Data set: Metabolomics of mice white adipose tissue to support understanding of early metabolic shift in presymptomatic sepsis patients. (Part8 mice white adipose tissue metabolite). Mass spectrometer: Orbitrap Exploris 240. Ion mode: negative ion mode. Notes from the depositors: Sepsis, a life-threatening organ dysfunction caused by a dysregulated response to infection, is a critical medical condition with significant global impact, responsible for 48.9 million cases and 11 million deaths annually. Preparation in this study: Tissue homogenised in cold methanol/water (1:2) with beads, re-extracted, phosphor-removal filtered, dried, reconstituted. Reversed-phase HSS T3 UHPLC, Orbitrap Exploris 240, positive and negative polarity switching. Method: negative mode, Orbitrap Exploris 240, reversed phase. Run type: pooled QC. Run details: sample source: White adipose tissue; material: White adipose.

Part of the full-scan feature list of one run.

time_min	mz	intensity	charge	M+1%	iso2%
8.37	179.903	3.1e4	-	-	-
8.39	478.777	5.4e4	-	-	-
8.39	204.018	5.2e4	-	-	-
8.39	136.902	4.8e4	-	-	-
8.39	233.890	3.5e4	-	-	-
8.40	310.931	1.0e5	-	-	-
8.40	542.822	9.3e4	-	-	-
8.40	294.954	5.2e4	-	-	-
8.40	309.857	3.8e4	-	-	-
8.40	105.017	3.1e4	-	-	-
8.41	242.944	1.8e5	-	-	-
8.41	233.861	8.4e4	-	-	-
8.41	102.934	7.0e4	-	-	-
8.41	822.725	3.1e4	-	-	-
8.42	406.847	6.0e4	-	-	-
8.42	295.882	4.1e4	-	-	-
8.42	126.905	3.1e4	-	-	-
8.43	328.213	1.6e5	-	-	-
8.43	212.911	7.3e4	-	-	-
8.43	488.829	5.6e4	-	-	-
8.43	358.841	4.8e4	-	-	-
8.43	390.873	3.7e4	-	-	-
8.44	446.906	6.2e4	-	-	-
8.44	617.768	3.9e4	-	-	-
8.45	312.851	8.7e4	-	-	-
8.45	297.827	7.0e4	-	-	-
8.45	102.933	6.4e4	-	-	-
8.45	598.854	5.9e4	-	-	-
8.45	485.069	4.8e4	-	-	-
8.45	576.862	3.7e4	-	-	-
8.45	793.691	3.3e4	-	-	-
8.45	319.890	3.2e4	-	-	-
8.45	446.832	3.2e4	-	-	-
8.46	172.894	5.7e4	-	-	-
8.46	106.944	3.4e4	-	-	-
8.46	392.894	3.3e4	-	-	-
8.46	518.831	3.2e4	-	-	-
8.46	320.834	3.1e4	-	-	-
8.47	219.863	1.4e5	-	-	-
8.47	299.234	7.7e4	-	-	-
8.47	339.807	6.2e4	-	-	-
8.47	251.938	3.2e4	-	-	-
8.48	223.901	9.7e4	-	-	-
8.48	318.798	5.7e4	-	-	-
8.48	278.890	4.9e4	-	-	-
8.48	141.912	4.0e4	-	-	-
8.48	279.866	3.1e4	-	-	-
8.50	189.858	8.5e4	-	-	-
8.50	387.287	8.5e4	-	-	-
8.50	592.837	7.8e4	-	-	-
8.50	102.934	7.6e4	-	-	-
8.50	247.902	7.5e4	-	-	-
8.50	160.977	4.2e4	-	-	-
8.50	119.033	3.3e4	-	-	-
8.50	348.839	3.2e4	-	-	-
8.51	223.901	1.2e5	-	-	-
8.51	162.893	1.1e5	-	-	-
8.51	484.834	4.8e4	-	-	-
8.51	654.805	4.7e4	-	-	-
8.51	289.895	4.5e4	-	-	-
8.51	297.925	4.1e4	-	-	-
8.51	192.890	4.1e4	-	-	-
8.51	343.893	3.9e4	-	-	-
8.51	187.098	3.6e4	-	-	-
8.51	233.890	3.5e4	-	-	-
8.51	299.824	3.3e4	-	-	-
8.51	256.921	3.2e4	-	-	-
8.51	263.866	3.2e4	-	-	-
8.52	350.125	1.5e5	-	-	-
8.52	228.846	1.4e5	-	-	-
8.52	214.867	1.2e5	-	-	-
8.52	161.850	1.2e5	-	-	-
8.52	186.904	1.2e5	-	-	-
8.52	517.968	1.1e5	-	-	-
8.52	401.123	1.1e5	-	-	-
8.52	123.878	9.4e4	-	-	-
8.52	235.858	7.0e4	-	-	-
8.52	228.908	6.1e4	-	-	-
8.52	411.078	5.9e4	-	-	-
8.52	200.859	5.8e4	-	-	-
8.52	191.860	5.6e4	-	-	-
8.52	269.877	5.4e4	-	-	-
8.52	194.924	5.0e4	-	-	-
8.52	183.856	4.6e4	-	-	-
8.52	212.921	4.3e4	-	-	-
8.52	146.884	3.4e4	-	-	-
8.52	87.925	3.2e4	-	-	-
8.53	173.909	1.3e5	-	-	-
8.53	164.836	7.0e4	-	-	-
8.53	476.830	6.7e4	-	-	-
8.53	219.845	5.0e4	-	-	-
8.53	187.842	3.7e4	-	-	-
8.53	240.855	3.2e4	-	-	-
8.54	185.845	1.6e5	-	-	-
8.54	174.908	1.4e5	-	-	-
8.54	378.918	1.1e5	-	-	-
8.54	222.901	4.7e4	-	-	-
8.54	616.768	4.2e4	-	-	-
8.54	221.842	4.1e4	-	-	-
8.54	363.882	3.0e4	-	-	-
